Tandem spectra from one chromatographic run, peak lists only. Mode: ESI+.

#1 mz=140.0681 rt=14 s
strong (>30%): 74.097 100.024 116.965 140.068
medium (5-30%): 57.935 80.945 82.014 116.972 117.966 118.035
weak (<5%): 98.956 111.968 114.089 115.971

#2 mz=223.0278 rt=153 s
strong (>30%): 205.018 223.028
medium (5-30%): 56.965
weak (<5%): 66.922 101.983

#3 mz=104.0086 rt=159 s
strong (>30%): 97.008
medium (5-30%): 58.066 60.987 78.997 99.003

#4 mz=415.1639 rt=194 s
strong (>30%): 245.070 263.081
medium (5-30%): 227.060 246.074 415.164
weak (<5%): 91.881 345.969

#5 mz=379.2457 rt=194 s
strong (>30%): 379.246
medium (5-30%): 153.101 287.165 345.334

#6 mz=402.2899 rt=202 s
strong (>30%): 402.292
medium (5-30%): 61.903 90.870 289.014

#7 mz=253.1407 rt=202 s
strong (>30%): 253.141
medium (5-30%): 97.065 107.049 121.064 151.099 179.085 183.080 207.081 211.075 225.091 235.074

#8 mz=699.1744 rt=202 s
strong (>30%): 325.075 343.085 369.065 387.075
medium (5-30%): 249.043 299.095 370.067 388.078
weak (<5%): 231.033 326.080

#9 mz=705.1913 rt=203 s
strong (>30%): 375.082
medium (5-30%): 295.096 331.092 376.085

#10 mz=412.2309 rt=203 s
strong (>30%): 412.231
medium (5-30%): 96.121 133.065 146.939 166.084 346.122 350.231

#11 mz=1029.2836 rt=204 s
strong (>30%): 325.075 343.085 369.064 387.075
medium (5-30%): 91.870 207.068 370.066 388.079 513.728 531.427
weak (<5%): 123.020 135.821

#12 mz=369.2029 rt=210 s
strong (>30%): 194.081 212.092
medium (5-30%): 152.071 166.086 195.085

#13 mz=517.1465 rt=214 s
strong (>30%): 517.146
medium (5-30%): 218.983 286.684 473.161 490.053
weak (<5%): 77.964

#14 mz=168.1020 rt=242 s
strong (>30%): 84.960 168.102
medium (5-30%): 56.965 72.944 73.078 96.005 102.970 109.065 134.087 153.078

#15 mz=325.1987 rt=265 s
strong (>30%): 325.199
medium (5-30%): 89.105 103.112 159.116 213.163 307.242

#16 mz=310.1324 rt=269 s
strong (>30%): 269.106 287.117 305.127
medium (5-30%): 213.080 239.095 251.096 269.080 270.111
weak (<5%): 189.946 288.122

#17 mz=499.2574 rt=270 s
strong (>30%): 269.106 287.116 305.127
medium (5-30%): 288.120 306.131 499.256
weak (<5%): 251.095

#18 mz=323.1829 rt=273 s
strong (>30%): 323.183
medium (5-30%): 222.186 223.188 305.118
weak (<5%): 50.034 58.028 72.972 95.086 288.322

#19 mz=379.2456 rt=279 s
strong (>30%): 379.246
medium (5-30%): 101.329 120.485 256.565 267.065
weak (<5%): 63.726 65.425 92.823

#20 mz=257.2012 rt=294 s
strong (>30%): 257.201
medium (5-30%): 134.097 140.069 213.139
weak (<5%): 55.933 76.927 84.903 86.960 114.917 228.162

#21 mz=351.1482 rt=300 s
strong (>30%): 351.147
medium (5-30%): 260.315 307.159 333.136
weak (<5%): 59.979 107.034

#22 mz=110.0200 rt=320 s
strong (>30%): 87.004
medium (5-30%): 77.999 96.009
weak (<5%): 67.055 72.937

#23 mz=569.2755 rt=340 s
strong (>30%): 569.277
medium (5-30%): 181.049 207.065 226.150 235.060
weak (<5%): 65.932 68.064 82.945 109.109 182.166

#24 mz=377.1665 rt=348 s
strong (>30%): 56.965 170.963 295.195 299.190 377.167
medium (5-30%): 152.953 188.974 281.178 313.205 317.202 359.157

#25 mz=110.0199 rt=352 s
strong (>30%): 87.004
medium (5-30%): 77.999 96.009
weak (<5%): 67.055 72.937 88.004

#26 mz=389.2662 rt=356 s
strong (>30%): 389.266
medium (5-30%): 51.930 64.978 83.003 100.972 130.065 203.201 240.037 300.099 341.023 371.256

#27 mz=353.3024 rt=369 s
strong (>30%): 353.304
medium (5-30%): 56.084 62.084 77.960 169.211 230.142 239.216 339.979 351.373

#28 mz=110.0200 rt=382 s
strong (>30%): 87.004
medium (5-30%): 77.999 88.004 96.009
weak (<5%): 67.055 72.938

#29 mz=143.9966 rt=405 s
strong (>30%): 79.018 84.960 88.023 121.966 122.019
medium (5-30%): 56.965 62.929 70.013 102.970 116.002
weak (<5%): 97.101 120.965

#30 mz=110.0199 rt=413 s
strong (>30%): 87.004
medium (5-30%): 77.999 88.004 96.009
weak (<5%): 97.010

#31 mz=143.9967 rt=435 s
strong (>30%): 79.018 84.960 88.023 121.966
medium (5-30%): 56.965 62.930 70.013 102.970 120.965 122.019

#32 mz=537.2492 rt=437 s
strong (>30%): 537.249
medium (5-30%): 408.232 464.222 465.222 509.254
weak (<5%): 82.966 393.206

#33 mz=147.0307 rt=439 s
strong (>30%): 123.964 124.015
medium (5-30%): 64.928 105.954 119.086 122.019 130.029 142.026
weak (<5%): 56.965

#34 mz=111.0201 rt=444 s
strong (>30%): 87.004 88.004
medium (5-30%): 70.942 72.937 77.999 89.002 96.009 97.010

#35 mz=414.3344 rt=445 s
strong (>30%): 119.086 414.337
medium (5-30%): 50.053

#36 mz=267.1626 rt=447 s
strong (>30%): 56.965 211.123 232.128 245.119
medium (5-30%): 52.961 56.952 124.041 197.107 209.076 231.122 233.119 238.110 267.162

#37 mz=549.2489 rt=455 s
strong (>30%): 549.249
medium (5-30%): 421.239 433.203 493.260 521.253
weak (<5%): 57.897 124.076 346.401

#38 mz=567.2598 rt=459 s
strong (>30%): 567.260
medium (5-30%): 75.004 166.939 337.226 435.254 450.239 495.272 523.271 539.268

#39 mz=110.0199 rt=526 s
strong (>30%): 87.004
medium (5-30%): 77.999 88.004 96.009
weak (<5%): 97.009

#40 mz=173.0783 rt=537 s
strong (>30%): 173.079
medium (5-30%): 66.090 90.903 131.929 149.833 149.940

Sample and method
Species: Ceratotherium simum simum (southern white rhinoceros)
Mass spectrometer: Q Exactive
Sample: extract: methanol-water (1:1); health: healthy; material: feces; method: C18 reverse phase, positive ESI, Q Exactive; sex: female
Data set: SD Zoo - Rhino fecal samples 2019
